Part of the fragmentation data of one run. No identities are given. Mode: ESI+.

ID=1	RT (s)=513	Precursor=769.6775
M/Z | height
769.6708 | 100
179.0049 | 23
767.1456 | 12
164.9831 | 11
197.0151 | 10
180.0003 | 9
281.1020 | 9
194.9951 | 8
101.0660 | 7
228.9960 | 7

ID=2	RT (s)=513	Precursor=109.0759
M/Z | height
109.0743 | 100
109.1019 | 3

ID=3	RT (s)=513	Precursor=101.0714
M/Z | height
101.0704 | 100
100.5090 | 13
100.0744 | 12
101.1009 | 12

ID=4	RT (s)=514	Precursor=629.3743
M/Z | height
629.3651 | 100
173.1187 | 14
567.3672 | 12
523.7833 | 11
125.0895 | 11
289.2702 | 10
175.1369 | 10
565.3264 | 9
422.3379 | 9
355.2393 | 9

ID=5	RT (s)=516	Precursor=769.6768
M/Z | height
769.6707 | 100
179.0000 | 26
194.9970 | 21
229.0039 | 12
179.9996 | 11
767.5511 | 8
180.9746 | 8
287.0841 | 7
571.4788 | 7
213.0038 | 6

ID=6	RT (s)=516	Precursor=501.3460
M/Z | height
501.3410 | 100
105.0004 | 91
345.2069 | 29
389.2252 | 26
273.1903 | 20
141.1619 | 15
291.2008 | 13
263.1654 | 12
155.0547 | 11
331.1606 | 11

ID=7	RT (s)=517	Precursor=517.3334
M/Z | height
517.3323 | 100
515.4356 | 29
123.1170 | 26
515.3334 | 23
498.4120 | 21
351.1628 | 21
114.0876 | 19
496.4136 | 17
375.3623 | 17
475.3377 | 16

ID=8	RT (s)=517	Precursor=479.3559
M/Z | height
479.3509 | 100
95.0850 | 31
459.4521 | 27
221.1412 | 25
239.1427 | 25
477.3365 | 24
107.0824 | 21
125.0900 | 19
83.0840 | 18
441.2984 | 18

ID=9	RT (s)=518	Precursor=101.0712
M/Z | height
101.0723 | 100
79.0289 | 14

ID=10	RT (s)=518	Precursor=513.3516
M/Z | height
401.2229 | 100
457.2852 | 95
513.3528 | 92
289.0944 | 44
402.2353 | 26
195.1358 | 24
123.1170 | 21
291.0821 | 20
207.2129 | 20
345.1684 | 19

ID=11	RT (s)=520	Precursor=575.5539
M/Z | height
575.5490 | 100
475.2987 | 16
573.5359 | 15
363.1691 | 12
502.4576 | 9
503.4590 | 9
123.1145 | 8
500.4476 | 8
251.0424 | 6
436.4141 | 6

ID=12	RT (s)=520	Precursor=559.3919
M/Z | height
541.3755 | 100
373.1892 | 73
429.2499 | 72
485.3155 | 57
542.3873 | 41
317.1328 | 28
430.2539 | 24
559.3875 | 24
557.1523 | 21
515.3237 | 20

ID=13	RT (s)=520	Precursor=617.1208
M/Z | height
617.1173 | 100
101.0723 | 13
615.5787 | 10
197.9907 | 10
225.0442 | 9
355.0816 | 9
291.1144 | 9
98.0701 | 8
149.1329 | 8
301.0723 | 8

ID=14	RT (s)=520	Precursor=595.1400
M/Z | height
355.0681 | 100
297.0819 | 92
281.0523 | 82
299.0623 | 74
266.9974 | 56
223.0628 | 48
310.3096 | 47
357.0671 | 37
268.0000 | 36
547.4023 | 36

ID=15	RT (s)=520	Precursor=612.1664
M/Z | height
299.0583 | 100
207.0321 | 51
223.0571 | 46
355.0751 | 44
371.1013 | 43
281.0517 | 41
297.0841 | 38
102.9853 | 35
300.0608 | 31
459.2814 | 28

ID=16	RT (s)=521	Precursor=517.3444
M/Z | height
515.3318 | 100
475.2956 | 20
363.1711 | 19
419.2310 | 10
251.0507 | 8
515.4283 | 6
307.1087 | 6
252.0522 | 6
420.2387 | 6
476.3015 | 5

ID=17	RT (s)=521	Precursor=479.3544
M/Z | height
437.3388 | 100
312.1669 | 87
249.1327 | 83
421.2397 | 79
169.1599 | 66
477.3455 | 61
365.1686 | 60
253.0443 | 59
157.1030 | 49
329.2078 | 49

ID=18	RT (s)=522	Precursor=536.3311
M/Z | height
282.2799 | 100
421.2281 | 64
533.4435 | 55
253.0417 | 47
369.2091 | 39
477.2895 | 37
193.0782 | 35
281.2909 | 33
307.1276 | 30
299.3062 | 29

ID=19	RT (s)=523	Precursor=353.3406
M/Z | height
95.0897 | 100
351.3666 | 85
351.3285 | 79
154.0767 | 73
111.1183 | 69
217.1951 | 59
317.3409 | 53
191.1804 | 52
213.1452 | 51
295.1175 | 51

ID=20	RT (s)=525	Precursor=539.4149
M/Z | height
539.4095 | 100
282.2782 | 53
537.5345 | 45
101.0696 | 41
537.4585 | 24
281.2992 | 13
537.4026 | 13
263.1972 | 12
537.3666 | 12
421.2217 | 11

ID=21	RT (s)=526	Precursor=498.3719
M/Z | height
215.0820 | 100
271.1461 | 52
439.3322 | 49
159.0206 | 36
440.3361 | 18
272.1477 | 9
216.0848 | 8
312.1729 | 4

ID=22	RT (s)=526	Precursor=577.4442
M/Z | height
577.4410 | 100
575.5496 | 62
520.3578 | 17
502.4634 | 14
363.1761 | 12
521.3536 | 11
419.2355 | 9
123.1177 | 8
124.0846 | 8
251.0449 | 6

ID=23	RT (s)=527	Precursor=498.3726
M/Z | height
215.0825 | 100
271.1460 | 61
439.3358 | 52
159.0200 | 36
440.3415 | 12
272.1480 | 10
312.1696 | 7
461.3122 | 6
216.0924 | 5
383.2650 | 4

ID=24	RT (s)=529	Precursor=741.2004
M/Z | height
299.0599 | 100
281.0505 | 86
503.1066 | 79
504.1097 | 45
429.0862 | 40
355.0728 | 35
430.0891 | 30
341.0187 | 29
505.1004 | 23
359.0269 | 22

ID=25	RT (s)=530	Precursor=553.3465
M/Z | height
497.2800 | 100
257.2147 | 71
537.4422 | 67
551.5128 | 51
551.3720 | 41
551.6279 | 40
550.6229 | 38
498.2791 | 28
235.1174 | 23
111.0794 | 22

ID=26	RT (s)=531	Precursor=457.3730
M/Z | height
457.3706 | 100
455.4160 | 58
454.3752 | 36
149.1327 | 30
439.3558 | 28
188.0820 | 27
395.3867 | 26
364.2980 | 25
167.1780 | 24
311.2903 | 24

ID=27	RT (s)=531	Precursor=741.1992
M/Z | height
299.0600 | 100
503.1052 | 58
504.1136 | 47
281.0500 | 43
341.0153 | 40
359.0208 | 40
282.0488 | 38
429.0842 | 34
221.0798 | 29
207.0294 | 27

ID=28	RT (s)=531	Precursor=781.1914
M/Z | height
781.1984 | 100
371.1005 | 29
101.0698 | 24
779.0038 | 21
357.0659 | 20
373.0940 | 20
777.5687 | 20
555.4042 | 18
117.0885 | 18
523.1334 | 17

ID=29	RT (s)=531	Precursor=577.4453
M/Z | height
575.5507 | 100
577.4442 | 75
123.1160 | 12
502.4601 | 12
575.3807 | 8
101.0718 | 7
436.4599 | 6
249.2552 | 6
462.2675 | 6
503.4565 | 6

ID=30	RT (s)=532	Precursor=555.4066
M/Z | height
555.4061 | 100
553.3829 | 30
299.2346 | 12
509.3694 | 9
553.4261 | 8
490.3876 | 8
256.2194 | 8
494.4488 | 7
265.2644 | 7
234.1545 | 7

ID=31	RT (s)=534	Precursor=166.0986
M/Z | height
166.0987 | 100
125.0718 | 22
83.0607 | 19
106.0684 | 14
96.0687 | 13
148.1548 | 7

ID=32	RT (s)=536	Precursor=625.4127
M/Z | height
625.4088 | 100
335.2179 | 46
623.3872 | 11
313.1873 | 10
385.2014 | 10
622.0182 | 9
385.2343 | 9
455.2052 | 8
623.0295 | 6
143.1147 | 6

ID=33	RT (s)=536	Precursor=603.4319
M/Z | height
603.4347 | 100
601.5609 | 66
601.4816 | 54
345.2106 | 19
104.9995 | 19
164.9851 | 18
177.0902 | 17
228.9980 | 15
180.9787 | 14
128.0452 | 13

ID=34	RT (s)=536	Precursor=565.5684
M/Z | height
282.2769 | 100
310.3069 | 99
565.5601 | 88
283.2810 | 26
309.3257 | 26
311.3065 | 24
299.3024 | 23
281.2942 | 15
563.3512 | 14
120.9955 | 14

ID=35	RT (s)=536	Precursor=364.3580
M/Z | height
364.3536 | 100
137.1379 | 19
83.0800 | 14
123.1238 | 13
125.1330 | 12
111.1240 | 12
345.3488 | 11
163.0720 | 11
82.0714 | 11
284.2842 | 11

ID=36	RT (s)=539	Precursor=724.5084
M/Z | height
679.4508 | 100
724.5079 | 93
680.4478 | 42
623.3754 | 41
493.2497 | 32
549.3110 | 30
661.4381 | 28
437.1886 | 18
511.2560 | 18
624.3937 | 17

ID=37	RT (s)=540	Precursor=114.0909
M/Z | height
114.0913 | 100
86.0326 | 21

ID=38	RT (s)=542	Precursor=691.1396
M/Z | height
691.1346 | 100
553.3864 | 14
688.1902 | 12
164.1057 | 10
689.5289 | 9
675.5939 | 9
469.3416 | 8
674.4958 | 7
371.0967 | 7
170.0221 | 7

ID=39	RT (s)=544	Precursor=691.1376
M/Z | height
691.1313 | 100
98.9854 | 74
374.1106 | 74
688.9200 | 71
526.2188 | 65
385.2123 | 61
81.0317 | 55
267.1129 | 54
447.3582 | 54
425.3198 | 48

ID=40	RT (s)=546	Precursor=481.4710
M/Z | height
481.4738 | 100
156.1856 | 18
282.2789 | 17
281.3069 | 16
319.2994 | 15
418.4232 | 15
173.1429 | 14
310.3035 | 14
83.0820 | 14
198.1936 | 12

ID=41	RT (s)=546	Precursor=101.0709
M/Z | height
101.0702 | 100
100.0764 | 16
101.0911 | 12
101.4287 | 3
101.3145 | 1

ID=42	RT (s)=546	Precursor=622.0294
M/Z | height
622.0270 | 100
269.9430 | 11
393.9697 | 8
619.4916 | 8
540.0117 | 7
313.2144 | 7
229.9259 | 6
475.9944 | 6
415.9734 | 6
248.9151 | 6

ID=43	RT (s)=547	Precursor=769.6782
M/Z | height
769.6745 | 100
179.0034 | 21
210.9941 | 19
229.0049 | 16
194.9948 | 16
195.9986 | 15
213.0053 | 15
164.9854 | 11
417.2683 | 8
267.0922 | 7

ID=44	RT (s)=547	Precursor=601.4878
M/Z | height
601.4845 | 100
599.4251 | 28
179.0016 | 25
249.0734 | 23
180.9778 | 22
279.0928 | 18
164.9834 | 16
530.4902 | 15
123.1171 | 13
267.0899 | 12

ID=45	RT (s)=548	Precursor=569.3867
M/Z | height
569.3828 | 100
567.3652 | 8
567.4247 | 6
566.5858 | 6
290.1942 | 5
282.2821 | 5
101.0578 | 4
310.2266 | 4
327.2276 | 4
183.1734 | 4

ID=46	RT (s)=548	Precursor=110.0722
M/Z | height
110.0688 | 100
109.0761 | 66
109.1759 | 10
109.2008 | 4

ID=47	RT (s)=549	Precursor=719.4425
M/Z | height
719.4478 | 100
717.4330 | 89
661.3629 | 46
553.3923 | 34
497.2795 | 32
175.1307 | 28
479.2649 | 22
538.5309 | 21
175.1438 | 21
223.2500 | 20

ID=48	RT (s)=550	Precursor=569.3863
M/Z | height
567.4074 | 100
313.1836 | 50
566.4291 | 23
567.3597 | 23
151.1474 | 18
328.2042 | 17
95.0846 | 17
139.1520 | 16
283.2814 | 15
309.3200 | 14

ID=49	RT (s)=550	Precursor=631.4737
M/Z | height
101.0712 | 100
629.5427 | 20
628.7513 | 16
135.9762 | 15
629.5971 | 13
311.1587 | 12
532.4170 | 12
533.4072 | 11
256.2299 | 11
236.0044 | 10

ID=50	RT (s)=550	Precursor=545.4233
M/Z | height
545.4218 | 100
363.2198 | 44
111.1168 | 38
105.0001 | 37
499.4105 | 29
124.0385 | 21
189.0891 | 20
120.9920 | 20
475.4333 | 20
438.3984 | 19

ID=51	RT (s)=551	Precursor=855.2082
M/Z | height
855.2056 | 100
356.0708 | 30
281.0482 | 20
355.0708 | 20
266.9944 | 19
577.1230 | 14
447.1145 | 13
853.5866 | 13
193.0746 | 11
371.1064 | 11

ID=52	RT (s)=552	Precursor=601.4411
M/Z | height
583.4225 | 100
599.4241 | 87
527.3585 | 83
584.4299 | 53
525.3511 | 51
601.4402 | 47
471.3095 | 46
214.9825 | 39
415.2336 | 37
229.0026 | 35

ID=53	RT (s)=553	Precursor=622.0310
M/Z | height
622.0282 | 100
351.9536 | 8
174.1255 | 8
110.0699 | 7
558.0154 | 7
290.9313 | 7
455.9914 | 7
266.9425 | 6
249.9314 | 6
206.9700 | 6

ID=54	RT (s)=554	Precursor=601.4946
M/Z | height
178.9991 | 100
599.4087 | 54
525.3454 | 43
469.2857 | 42
180.9801 | 36
210.9917 | 35
401.2277 | 31
582.4167 | 31
110.0696 | 29
145.0806 | 28

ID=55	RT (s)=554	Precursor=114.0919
M/Z | height
114.0901 | 100
86.0610 | 11

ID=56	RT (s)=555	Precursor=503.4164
M/Z | height
503.4131 | 100
77.0071 | 44
113.1293 | 18
317.2119 | 16
469.4396 | 14
501.3973 | 14
501.4673 | 12
318.2075 | 12
265.2012 | 9
351.3560 | 9

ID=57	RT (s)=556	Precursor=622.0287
M/Z | height
622.0269 | 100
619.4781 | 16
355.3673 | 11
267.9315 | 11
234.9393 | 9
210.1347 | 9
620.4847 | 9
606.8475 | 9
619.5368 | 9
540.0070 | 8

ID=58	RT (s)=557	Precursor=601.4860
M/Z | height
601.4867 | 100
528.4786 | 54
178.9974 | 42
229.0052 | 41
348.1384 | 32
267.0854 | 32
215.0006 | 29
124.0887 | 27
255.1015 | 26
283.0756 | 25

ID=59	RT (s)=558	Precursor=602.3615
M/Z | height
602.3598 | 100
215.0069 | 18
532.4888 | 9
259.2271 | 8
93.0652 | 8
124.1009 | 8
269.3128 | 8
252.0639 | 8
203.1814 | 7
600.4361 | 7

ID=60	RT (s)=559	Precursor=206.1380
M/Z | height
206.1353 | 100
165.1573 | 30
109.1002 | 18
177.0784 | 16
149.1014 | 13
188.1210 | 12

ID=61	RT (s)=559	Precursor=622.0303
M/Z | height
622.0276 | 100
615.9203 | 19
383.1379 | 17
395.9752 | 14
618.5970 | 14
551.2817 | 13
289.9479 | 12
331.9602 | 11
267.9400 | 11
296.2321 | 10

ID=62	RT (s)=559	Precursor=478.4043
M/Z | height
82.9892 | 100
251.1750 | 45
419.3615 | 39
112.9990 | 17
183.2105 | 15
420.3677 | 14
111.1182 | 13
153.1614 | 11
123.1149 | 8
253.2141 | 8

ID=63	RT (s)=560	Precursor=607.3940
M/Z | height
607.4021 | 100
495.2689 | 95
496.2632 | 56
120.9922 | 50
563.3800 | 43
604.4910 | 32
327.0846 | 27
383.1380 | 27
200.0171 | 23
287.1081 | 20

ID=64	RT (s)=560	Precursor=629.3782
M/Z | height
629.3795 | 100
583.4222 | 38
313.1879 | 33
527.3698 | 33
193.0143 | 31
345.2374 | 31
556.5043 | 31
535.3292 | 30
627.5743 | 28
257.2178 | 28

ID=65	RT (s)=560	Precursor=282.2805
M/Z | height
240.2589 | 100
228.0802 | 79
97.1001 | 75
85.0280 | 65
246.2390 | 56
236.1967 | 46
225.2195 | 44
225.0618 | 37
247.2362 | 37

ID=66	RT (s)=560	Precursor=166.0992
M/Z | height
166.0983 | 100
124.0872 | 24
84.0570 | 18
149.0806 | 14
150.0646 | 13
125.0705 | 10
148.0894 | 10

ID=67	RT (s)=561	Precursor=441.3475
M/Z | height
441.3426 | 100
251.0505 | 25
439.4370 | 21
191.1778 | 20
397.3606 | 19
95.1057 | 19
237.2555 | 19
112.1190 | 18
355.3318 | 17
109.0988 | 16

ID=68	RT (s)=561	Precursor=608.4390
M/Z | height
563.3755 | 100
120.9944 | 33
289.1857 | 26
111.1166 | 18
290.1761 | 18
608.4417 | 17
565.3707 | 16
102.9809 | 15
166.0937 | 14
389.2397 | 11

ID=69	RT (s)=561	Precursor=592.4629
M/Z | height
310.3100 | 100
405.2799 | 35
309.3255 | 31
327.3325 | 22
311.3139 | 17
120.9942 | 16
289.1813 | 13
124.1193 | 10
290.1814 | 9
197.2283 | 9

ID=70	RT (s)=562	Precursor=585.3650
M/Z | height
585.3611 | 100
345.1533 | 20
313.1803 | 19
582.4561 | 3
312.1584 | 2
346.1546 | 2
354.2052 | 2
583.4480 | 2
314.1839 | 2
166.0972 | 1

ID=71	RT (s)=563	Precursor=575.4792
M/Z | height
575.4738 | 100
515.4510 | 73
573.5352 | 37
125.0817 | 28
519.4733 | 25
517.4493 | 24
573.4146 | 22
517.4930 | 22
305.2399 | 20
516.4559 | 20

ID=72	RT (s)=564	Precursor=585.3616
M/Z | height
585.3609 | 100
530.3723 | 78
474.3105 | 50
124.0890 | 29
313.1808 | 29
582.4664 | 23
251.0613 | 20
306.1236 | 19
514.4909 | 19
85.0983 | 18

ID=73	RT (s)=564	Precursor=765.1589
M/Z | height
765.1572 | 100
762.2017 | 14
357.0589 | 12
223.0641 | 11
283.0500 | 10
231.1312 | 9
601.4849 | 9
433.2945 | 9
372.0984 | 8
225.0479 | 8

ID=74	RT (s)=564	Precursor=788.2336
M/Z | height
788.2410 | 100
179.0052 | 25
679.4525 | 25
186.1252 | 25
785.5159 | 24
197.0122 | 23
121.0996 | 22
785.0766 | 19
357.0680 | 19
372.0974 | 18

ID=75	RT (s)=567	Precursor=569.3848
M/Z | height
569.3825 | 100
284.2878 | 16
477.3896 | 16
279.1836 | 12
567.5690 | 12
498.4029 | 11
567.5906 | 11
347.1762 | 10
103.9581 | 9
459.2994 | 9

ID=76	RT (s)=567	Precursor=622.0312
M/Z | height
622.0297 | 100
540.0057 | 18
511.2672 | 15
567.3162 | 12
568.4031 | 12
567.3513 | 10
246.9194 | 9
399.1318 | 9
208.9579 | 9
475.9990 | 8

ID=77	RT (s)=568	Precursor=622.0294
M/Z | height
622.0257 | 100
511.2721 | 22
540.0161 | 17
456.0121 | 16
251.0417 | 12
619.5171 | 11
307.1102 | 11
589.9461 | 11
139.9965 | 11
285.9501 | 10

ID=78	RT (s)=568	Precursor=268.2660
M/Z | height
227.2564 | 100
188.9880 | 39
83.0871 | 37
137.1279 | 34
125.1311 | 33
226.2554 | 25
209.2287 | 15
139.1425 | 6

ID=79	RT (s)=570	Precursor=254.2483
M/Z | height
254.2504 | 100
161.1296 | 30
107.0851 | 22
210.0626 | 21

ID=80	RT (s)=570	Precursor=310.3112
M/Z | height
310.3076 | 100
308.2918 | 27
308.2319 | 16
111.1158 | 15
139.1079 | 14
251.1260 | 14
102.0911 | 12
125.1384 | 10
198.1656 | 10
270.1860 | 8

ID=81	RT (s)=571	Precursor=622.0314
M/Z | height
545.5120 | 100
352.9352 | 86
603.6149 | 83
619.4780 | 72
619.6693 | 69
295.2295 | 68
583.4169 | 67
399.1307 | 66
540.0458 | 63
588.5707 | 63

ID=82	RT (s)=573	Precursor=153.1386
M/Z | height
153.1369 | 100
152.1236 | 58
152.0636 | 27
153.0586 | 26
152.0832 | 23
153.0976 | 14
152.1039 | 13

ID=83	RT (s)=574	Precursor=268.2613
M/Z | height
268.2646 | 100
209.2247 | 25
226.2489 | 18
168.1371 | 15
224.1163 | 7
212.9346 | 5

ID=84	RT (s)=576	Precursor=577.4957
M/Z | height
577.4918 | 100
518.4727 | 59
517.4766 | 48
333.2812 | 15
575.4938 | 14
575.5610 | 12
109.0288 | 11
394.1856 | 8
504.4605 | 8
519.4744 | 8

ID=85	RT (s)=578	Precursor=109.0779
M/Z | height
109.0758 | 100
108.0583 | 28

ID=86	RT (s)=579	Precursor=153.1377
M/Z | height
153.1361 | 100
137.1009 | 15
95.0577 | 11
96.0797 | 10

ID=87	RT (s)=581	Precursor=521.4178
M/Z | height
521.4144 | 100
183.2150 | 7
111.1015 | 7
519.4376 | 5
353.2230 | 4
482.9588 | 4
327.9637 | 3

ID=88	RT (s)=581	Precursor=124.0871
M/Z | height
124.0865 | 100
105.9549 | 3

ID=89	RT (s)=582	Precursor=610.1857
M/Z | height
610.1852 | 100
355.0692 | 36
239.0884 | 34
221.0799 | 20
415.0309 | 19
299.0581 | 17
358.0717 | 15
281.0418 | 14
384.9532 | 13
356.0715 | 12

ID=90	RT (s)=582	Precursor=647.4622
M/Z | height
647.4659 | 100
535.3314 | 87
479.2671 | 58
591.3904 | 57
536.3369 | 41
367.1375 | 25
423.2118 | 16
537.3243 | 16
645.5616 | 16
141.1245 | 15

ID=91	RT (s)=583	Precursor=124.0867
M/Z | height
124.0862 | 100
123.0931 | 12
124.0349 | 3
123.9657 | 2
123.8737 | 2

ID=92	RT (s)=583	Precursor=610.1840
M/Z | height
610.1819 | 100
355.0722 | 48
356.0684 | 19
285.0101 | 14
221.0845 | 13
299.0576 | 11
239.0907 | 11
357.0645 | 9
266.9944 | 9
281.0512 | 7

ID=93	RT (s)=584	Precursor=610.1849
M/Z | height
355.0658 | 100
299.0601 | 33
266.9955 | 25
239.0650 | 17
607.5228 | 17
221.0821 | 16
578.1454 | 16
250.9655 | 15
356.0644 | 14
419.0036 | 14

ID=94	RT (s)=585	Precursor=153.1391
M/Z | height
153.1361 | 100
136.0833 | 10
94.0609 | 9
134.0659 | 7

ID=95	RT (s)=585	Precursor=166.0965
M/Z | height
166.0950 | 100
148.0865 | 10
124.0876 | 8
107.0879 | 3

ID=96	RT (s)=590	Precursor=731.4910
M/Z | height
687.4352 | 100
686.4340 | 56
731.4883 | 42
688.4385 | 27
495.2424 | 9
439.1920 | 7
663.4556 | 7
664.4589 | 6
689.4406 | 5
727.4564 | 5

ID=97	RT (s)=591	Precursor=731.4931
M/Z | height
687.4369 | 100
686.4316 | 52
731.4837 | 31
688.4410 | 22
685.4348 | 7
495.2574 | 6
551.3253 | 5
728.4572 | 4
689.4559 | 4
439.1968 | 4

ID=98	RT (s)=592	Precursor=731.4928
M/Z | height
687.4449 | 100
686.4403 | 82
731.4925 | 32
688.4453 | 29
663.4548 | 14
495.2701 | 10
607.3843 | 10
728.4586 | 6
551.3298 | 5
440.2057 | 5

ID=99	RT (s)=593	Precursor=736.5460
M/Z | height
736.5446 | 100
495.2625 | 48
664.4526 | 35
663.4458 | 33
75.1007 | 24
733.5191 | 21
307.1038 | 21
153.1069 | 20
692.8917 | 20
76.0759 | 17

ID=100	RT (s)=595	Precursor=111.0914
M/Z | height
111.0908 | 100
110.0686 | 68
111.0559 | 22
110.0947 | 19

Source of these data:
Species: Homo sapiens
Instrument: maXis
Method: C18 reverse phase, ESI positive, maXis
Material: saliva
Clinical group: healthy, caries free
Dentition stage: Mixed
Extract: methanol-water (4:1)
Title: Children Saliva
